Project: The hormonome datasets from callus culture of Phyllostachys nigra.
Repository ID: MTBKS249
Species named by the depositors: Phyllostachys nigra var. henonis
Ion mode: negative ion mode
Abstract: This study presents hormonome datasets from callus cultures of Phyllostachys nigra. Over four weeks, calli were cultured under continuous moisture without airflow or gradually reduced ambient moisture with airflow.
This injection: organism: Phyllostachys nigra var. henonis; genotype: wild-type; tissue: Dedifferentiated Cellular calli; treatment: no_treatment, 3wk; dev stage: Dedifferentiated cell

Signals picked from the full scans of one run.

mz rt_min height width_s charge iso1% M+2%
179.091 9.75 2.5e3 5 - - -
179.030 9.79 6.6e2 5 - - -
174.085 9.84 1.2e5 5 - - -
179.108 9.84 2.0e3 23 - - -
174.122 9.88 1.1e4 4 - - -
174.096 9.92 2.2e3 8 - - -
179.056 9.92 5.4e3 50 - - -
178.978 9.93 2.4e4 63 - - -
179.108 10.06 2.4e3 9 - - -
179.035 10.08 1.6e5 8 - - -
174.041 10.12 2.6e3 76 - - -
179.048 10.12 1.1e5 5 - - -
174.102 10.13 9.9e2 3 - - -
174.049 10.20 1.4e3 8 - - -
179.010 10.22 9.8e3 64 - - -
179.119 10.29 2.5e4 5 - - -
174.097 10.31 3.6e3 8 - - -
174.077 10.34 6.6e2 2 - - -
179.083 10.36 7.5e2 3 - - -
174.122 10.40 8.1e3 5 - - -
174.020 10.40 2.0e3 100 - - -
174.049 10.42 1.6e3 8 - - -
179.072 10.43 4.4e4 8 - - -
174.077 10.49 9.3e2 4 - - -
179.083 10.50 1.6e3 5 - - -
179.119 10.50 7.9e2 5 - - -
179.088 10.61 5.4e5 6 - - -
174.085 10.63 5.9e4 6 - - -
174.056 10.72 1.5e4 7 - - -
179.030 10.77 6.1e2 3 - - -
174.077 10.80 7.3e2 3 - - -
179.108 10.81 1.8e3 18 - - -
178.999 10.84 4.3e3 119 - - -
178.994 10.88 3.7e3 119 - - -
174.122 10.95 3.3e3 5 - - -
179.079 10.99 2.2e3 2 - - -
174.110 11.00 2.5e3 6 - - -
179.072 11.02 4.7e5 7 - - -
174.122 11.05 2.9e4 5 - - -
179.081 11.06 2.1e3 3 - - -
174.085 11.10 4.5e4 8 - - -
179.087 11.10 9.2e2 5 - - -
179.046 11.15 2.5e3 10 - - -
174.078 11.16 5.2e3 7 - - -
179.071 11.22 4.3e5 6 - - -
174.122 11.23 2.2e4 11 - - -
173.995 11.32 1.2e3 6 - - -
174.077 11.34 1.3e3 8 - - -
179.035 11.39 9.7e5 6 - - -
179.044 11.42 4.2e3 3 - - -
179.083 11.43 9.7e2 2 - - -
179.108 11.46 1.9e3 9 - - -
179.083 11.46 7.7e2 2 - - -
174.049 11.49 1.5e3 12 - - -
269.249 11.52 1.4e3 8 - - -
263.129 11.55 5.4e3 12 - - -
263.042 11.59 1.4e3 9 - - -
269.212 11.60 6.4e3 179 - - -
263.093 11.66 4.1e4 6 - - -
263.068 11.70 2.9e3 12 - - -
269.249 11.71 1.9e3 5 - - -
269.115 11.76 4.1e3 8 - - -
263.140 11.81 5.4e3 7 - - -
269.150 11.81 4.3e3 11 - - -
269.059 11.81 2.7e3 5 - - -
269.046 11.82 1.2e3 2 - - -
263.035 11.85 4.0e3 40 - - -
269.046 11.88 1.1e3 2 - - -
269.159 11.89 2.4e3 10 - - -
269.005 11.91 9.8e2 3 - - -
263.041 11.94 1.5e3 8 - - -
263.124 11.96 7.0e3 5 - - -
263.177 11.98 9.8e2 3 - - -
263.093 12.04 2.6e4 21 - - -
269.151 12.05 4.3e3 7 - - -
269.249 12.06 1.8e3 3 - - -
269.167 12.07 9.1e3 5 - - -
269.094 12.14 8.6e3 4 - - -
269.159 12.14 1.4e3 4 - - -
269.249 12.14 1.2e3 5 - - -
263.129 12.14 3.9e4 5 - - -
269.078 12.15 1.5e3 6 - - -
269.067 12.15 2.8e3 13 - - -
263.140 12.17 9.7e3 5 - - -
263.113 12.18 2.3e4 5 - - -
263.122 12.18 3.8e3 3 - - -
269.103 12.20 2.6e5 5 - - -
269.006 12.24 1.1e3 5 - - -
269.088 12.27 6.5e3 12 - - -
269.176 12.28 1.9e4 5 - - -
263.041 12.29 1.4e3 6 - - -
269.123 12.31 2.0e4 5 - - -
263.150 12.34 5.5e4 4 - - -
269.060 12.35 3.3e3 4 - - -
262.976 12.37 2.9e3 22 - - -
269.093 12.40 4.2e4 4 - - -
263.041 12.41 1.6e3 2 - - -
269.159 12.42 9.2e4 4 - - -
263.104 12.46 6.0e5 5 - - -
269.151 12.49 1.4e4 5 - - -
263.140 12.51 8.2e3 9 - - -
269.059 12.54 2.4e3 6 - - -
263.078 12.58 7.2e3 8 - - -
263.177 12.58 1.0e3 3 - - -
263.093 12.61 6.7e5 5 - - -
269.249 12.68 1.4e3 2 - - -
263.069 12.68 4.2e3 5 - - -
262.976 12.70 2.0e3 6 - - -
269.151 12.71 3.0e4 5 - - -
269.249 12.79 2.0e3 2 - - -
263.150 12.80 6.0e3 8 - - -
269.249 12.86 1.6e3 3 - - -
269.006 12.87 9.8e2 3 - - -
263.129 12.88 5.5e4 4 - - -
263.104 12.91 1.1e4 29 - - -
269.176 12.92 6.0e4 5 - - -
269.103 12.97 5.3e4 7 - - -
269.130 12.97 8.5e3 4 - - -
263.150 12.99 6.6e3 8 - - -
263.177 13.03 3.3e3 4 - - -
263.035 13.03 1.6e3 6 - - -
269.166 13.07 1.1e6 5 - - -
269.176 13.12 4.6e4 8 - - -
263.129 13.12 4.5e5 5 - - -
269.025 13.15 2.0e3 6 - - -
269.046 13.16 1.9e3 3 - - -
263.025 13.18 3.4e3 5 - - -
269.140 13.20 3.3e5 5 - - -
269.059 13.26 1.7e3 4 - - -
268.999 13.29 6.0e4 6 - - -
263.177 13.30 1.9e3 3 - - -
262.976 13.32 1.3e3 2 - - -
269.123 13.33 9.4e3 8 - - -
269.151 13.34 8.6e3 6 - - -
269.067 13.35 2.5e3 16 - - -
263.041 13.36 1.9e3 5 - - -
269.176 13.38 3.4e4 5 - - -
269.159 13.41 8.2e4 6 - - -
263.069 13.41 3.1e3 6 - - -
263.177 13.47 2.8e3 5 - - -
263.035 13.48 1.8e3 5 - - -
262.935 13.48 9.9e2 3 - - -
263.125 13.49 3.9e3 4 - - -
263.041 13.51 1.6e3 4 - - -
268.999 13.54 2.4e4 5 - - -
269.151 13.55 3.6e3 10 - - -
269.088 13.56 1.2e4 86 - - -
269.080 13.56 7.3e3 6 - - -
263.035 13.61 1.7e3 4 - - -
269.176 13.65 2.9e4 5 - - -
269.123 13.69 7.4e3 9 - - -
263.129 13.69 1.1e4 57 - - -
263.042 13.69 1.8e3 12 - - -
262.988 13.72 1.2e4 6 - - -
269.115 13.73 7.9e3 35 - - -
268.998 13.74 1.5e3 8 - - -
263.035 13.75 1.3e3 2 - - -
269.249 13.77 1.2e3 3 - - -
263.049 13.78 1.6e3 3 - - -
262.935 13.80 1.6e3 4 - - -
269.082 13.87 4.2e4 5 - - -
263.177 13.87 1.2e3 2 - - -
269.176 13.88 3.0e4 10 - - -
269.035 13.91 1.7e3 3 - - -
269.151 13.92 3.8e3 7 - - -
269.006 13.93 1.1e3 4 - - -
269.123 13.94 6.2e3 7 - - -
263.035 13.96 1.7e3 9 - - -
269.095 13.96 1.3e3 4 - - -
269.059 13.99 3.0e3 6 - - -
263.035 14.00 1.8e3 4 - - -
262.935 14.03 1.3e3 3 - - -
269.068 14.04 1.5e3 2 - - -
268.999 14.08 1.0e4 6 - - -
263.035 14.08 1.5e3 8 - - -
263.140 14.10 3.9e3 6 - - -
269.151 14.11 2.5e3 11 - - -
269.025 14.13 9.4e2 2 - - -
263.087 14.14 3.7e3 5 - - -
268.980 14.21 1.7e3 4 - - -
269.249 14.21 1.3e3 3 - - -
263.069 14.22 1.2e3 4 - - -
263.177 14.27 2.1e3 6 - - -
269.176 14.28 3.1e5 6 - - -
263.104 14.32 1.0e4 8 - - -
263.041 14.33 1.9e3 12 - - -
269.017 14.35 1.9e3 5 - - -
269.005 14.39 1.2e3 4 - - -
269.025 14.39 9.5e2 3 - - -
263.006 14.42 2.9e4 5 - - -
268.999 14.45 2.5e3 8 - - -
269.059 14.46 1.6e3 3 - - -
269.151 14.46 1.5e3 3 - - -
263.140 14.46 2.0e4 6 - - -
269.123 14.46 3.8e3 5 - - -
214.003 14.53 1.2e3 3 - - -
214.036 14.55 1.5e3 3 - - -
209.013 14.56 1.5e3 4 - - -
209.101 14.60 2.6e3 9 - - -
214.117 14.61 2.8e5 5 - - -
209.077 14.65 1.2e3 5 - - -
208.940 14.65 2.0e3 16 - - -
209.155 14.65 1.3e3 8 - - -
214.145 14.69 7.2e6 6 - - -
209.057 14.72 1.7e3 16 - - -
209.067 14.74 1.1e4 149 - - -
209.155 14.77 1.4e3 2 - - -
209.077 14.78 2.1e3 6 - - -
214.063 14.84 1.6e3 4 - - -
214.036 14.85 1.1e3 4 - - -
208.985 14.86 1.4e3 8 - - -
214.117 14.87 5.6e3 10 - - -
214.081 14.89 1.1e3 2 - - -
209.102 14.91 4.7e4 7 - - -
214.003 14.91 1.8e3 11 - - -
209.155 14.94 1.2e3 5 - - -
214.109 14.95 4.5e5 7 - - -
209.014 14.95 1.0e3 4 - - -
214.081 14.97 1.0e3 4 - - -
208.985 15.01 2.1e3 14 - - -
214.003 15.03 1.2e3 4 - - -
214.145 15.06 2.3e5 6 - - -
209.082 15.11 3.2e4 10 - - -
214.117 15.15 1.2e5 5 - - -
209.013 15.18 1.4e3 4 - - -
209.155 15.18 1.0e3 7 - - -
214.149 15.19 6.8e5 5 - - -
214.081 15.22 9.8e2 3 - - -
209.119 15.24 4.2e4 7 - - -
209.094 15.26 6.5e3 97 - - -
214.003 15.27 1.7e3 11 - - -
214.072 15.27 1.2e3 12 - - -
208.985 15.27 1.5e3 16 - - -
209.014 15.30 1.2e3 8 - - -
209.155 15.33 1.4e3 3 - - -
209.009 15.34 4.1e3 149 - - -
214.081 15.34 8.6e2 2 - - -
214.003 15.41 2.3e3 21 - - -
209.014 15.42 1.4e3 9 - - -
214.091 15.43 3.9e3 6 - - -
214.150 15.44 2.1e4 6 - - -
209.021 15.55 1.1e3 4 - - -
214.036 15.58 9.7e2 3 - - -
214.063 15.59 1.6e3 10 - - -
209.155 15.63 1.0e3 2 - - -
209.057 15.66 1.6e3 15 - - -
214.154 15.68 1.6e3 14 - - -
214.150 15.69 1.1e3 4 - - -
209.013 15.70 1.3e3 6 - - -
214.072 15.70 1.4e3 43 - - -
214.036 15.70 1.2e3 4 - - -
209.005 15.73 5.9e3 149 - - -
209.077 15.75 1.1e3 3 - - -
209.155 15.76 8.7e2 7 - - -
209.013 15.79 1.6e3 4 - - -
214.063 15.81 1.6e3 5 - - -
214.150 15.84 1.0e3 4 - - -
214.117 15.89 1.4e4 7 - - -
214.063 15.89 1.8e3 9 - - -
209.014 15.90 7.0e2 2 - - -
209.101 15.92 1.5e5 7 - - -
214.153 15.93 1.2e3 4 - - -
209.046 15.95 5.8e3 149 - - -
209.013 15.98 1.4e3 6 - - -
214.081 15.98 1.2e3 5 - - -
214.182 15.99 1.3e3 5 - - -
208.984 16.01 1.6e3 9 - - -
209.072 16.09 1.1e4 7 - - -
214.003 16.10 1.7e3 9 - - -
209.082 16.13 4.0e5 6 - - -
209.101 16.14 3.2e5 6 - - -
214.109 16.14 1.0e4 10 - - -
214.080 16.21 9.1e2 4 - - -
214.153 16.24 1.4e3 6 - - -
209.155 16.27 1.9e3 10 - - -
214.153 16.34 1.6e3 7 - - -
214.036 16.42 1.1e3 4 - - -
209.013 16.42 1.6e3 3 - - -
214.145 16.47 2.8e5 6 - - -
209.119 16.48 1.9e4 17 - - -
214.003 16.50 1.7e3 4 - - -
214.080 16.53 8.7e2 2 - - -
209.014 16.55 1.4e3 6 - - -
214.003 16.58 1.6e3 3 - - -
214.117 16.60 7.6e3 8 - - -
209.014 16.63 1.1e3 4 - - -
214.003 16.63 2.0e3 16 - - -
214.063 16.65 1.4e3 19 - - -
214.072 16.67 1.3e3 3 - - -
214.153 16.68 3.0e3 6 - - -
209.057 16.71 2.3e3 16 - - -
214.153 16.71 3.3e3 4 - - -
209.021 16.72 1.1e3 4 - - -
209.014 16.73 1.1e3 2 - - -
214.072 16.73 1.1e3 5 - - -
214.081 16.76 8.9e2 3 - - -
214.036 16.79 8.4e2 2 - - -
208.985 16.80 2.0e3 36 - - -
209.155 16.82 2.4e3 11 - - -
209.014 16.82 1.1e3 4 - - -
214.072 16.85 1.2e3 9 - - -
208.940 16.85 3.2e3 23 - - -
209.021 16.85 7.8e2 5 - - -
214.063 16.92 1.6e3 6 - - -
214.003 16.98 1.4e3 6 - - -
209.014 16.98 1.0e3 2 - - -
333.229 17.03 3.2e3 6 - - -
331.072 17.05 2.2e4 5 - - -
331.119 17.05 1.2e4 6 - - -
331.140 17.05 1.2e4 19 - - -
333.182 17.06 2.6e4 5 - - -
331.204 17.07 1.9e3 6 - - -
333.111 17.11 2.6e3 7 - - -
333.147 17.12 5.4e3 21 - - -
333.156 17.12 6.7e3 55 - - -
331.240 17.15 7.3e4 6 - - -
333.208 17.16 2.4e3 8 - - -
331.131 17.21 3.1e3 19 - - -
333.219 17.22 2.4e3 11 - - -
331.167 17.23 5.7e3 12 - - -
333.111 17.25 2.1e3 9 - - -
331.119 17.26 2.0e4 6 - - -
331.249 17.27 7.0e4 5 - - -
331.104 17.34 6.1e3 20 - - -
333.229 17.35 2.8e3 12 - - -
333.099 17.35 1.5e3 2 - - -
331.266 17.35 8.9e3 3 - - -
331.219 17.37 3.1e4 4 - - -
333.110 17.42 1.6e3 3 - - -
333.031 17.45 7.1e3 6 - - -
331.214 17.47 1.9e5 8 - - -
333.219 17.48 4.8e3 5 - - -
333.100 17.48 2.1e3 11 - - -
331.000 17.49 1.7e4 89 - - -
331.240 17.51 1.0e7 10 - - -
333.245 17.52 7.5e4 10 - - -
333.192 17.60 1.5e4 10 - - -
333.229 17.60 2.1e3 5 - - -
331.193 17.61 7.3e3 3 - - -
331.156 17.63 7.5e3 5 - - -
333.110 17.65 1.8e3 5 - - -
331.140 17.67 9.3e3 8 - - -
333.245 17.68 4.9e4 6 - - -
331.240 17.69 6.8e6 7 - - -
331.156 17.74 9.8e3 3 - - -
331.104 17.75 6.1e3 9 - - -
331.167 17.76 9.5e3 2 - - -
333.182 17.76 3.7e3 17 - - -
333.229 17.78 2.8e3 6 - - -
331.194 17.79 2.4e3 2 - - -
333.219 17.80 1.3e3 2 - - -
333.111 17.81 1.3e3 4 - - -
331.266 17.82 5.8e3 2 - - -
333.083 17.84 1.2e3 3 - - -
331.219 17.86 2.2e4 3 - - -
331.177 17.92 8.8e4 8 - - -
333.111 17.94 1.7e3 2 - - -
331.070 17.95 4.2e3 4 - - -
331.193 17.96 2.3e3 10 - - -
333.168 18.01 2.7e6 6 - - -
331.250 18.03 7.6e4 6 - - -
333.194 18.05 4.2e3 2 - - -
331.156 18.06 1.5e4 9 - - -
333.284 18.13 1.8e3 8 - - -
331.213 18.13 9.8e4 9 - - -
333.219 18.15 2.9e3 10 - - -
331.131 18.17 1.6e3 5 - - -
333.100 18.19 1.3e3 2 - - -
333.256 18.20 3.1e3 5 - - -
331.249 18.21 9.7e4 6 - - -
333.136 18.22 8.6e3 14 - - -
333.049 18.24 1.3e3 3 - - -
333.023 18.25 1.7e3 4 - - -
331.177 18.27 5.7e4 9 - - -
333.183 18.27 3.5e3 18 - - -
333.075 18.29 2.4e3 7 - - -
333.023 18.32 1.6e3 2 - - -
331.119 18.32 6.0e3 4 - - -
333.156 18.34 5.6e3 23 - - -
331.155 18.36 1.4e4 13 - - -
331.193 18.40 2.2e3 4 - - -
331.193 18.45 1.6e3 4 - - -
333.219 18.45 1.6e3 4 - - -
331.203 18.46 5.9e3 6 - - -
333.229 18.46 4.7e3 16 - - -
322.203 18.52 1.4e5 3 - - -
328.120 18.54 2.2e3 3 - - -
328.141 18.55 3.0e3 14 - - -
328.248 18.56 2.8e3 6 - - -
328.159 18.56 2.4e3 4 - - -
322.115 18.56 1.4e3 2 - - -
322.071 18.58 1.4e3 2 - - -
328.242 18.59 6.5e3 3 - - -
328.120 18.65 3.4e3 6 - - -
328.177 18.68 9.5e3 10 - - -
322.186 18.72 1.4e3 2 - - -
328.222 18.75 1.7e6 11 - - -
328.140 18.84 5.9e3 7 - - -
328.194 18.85 6.2e3 6 - - -
322.187 18.92 2.0e3 4 - - -
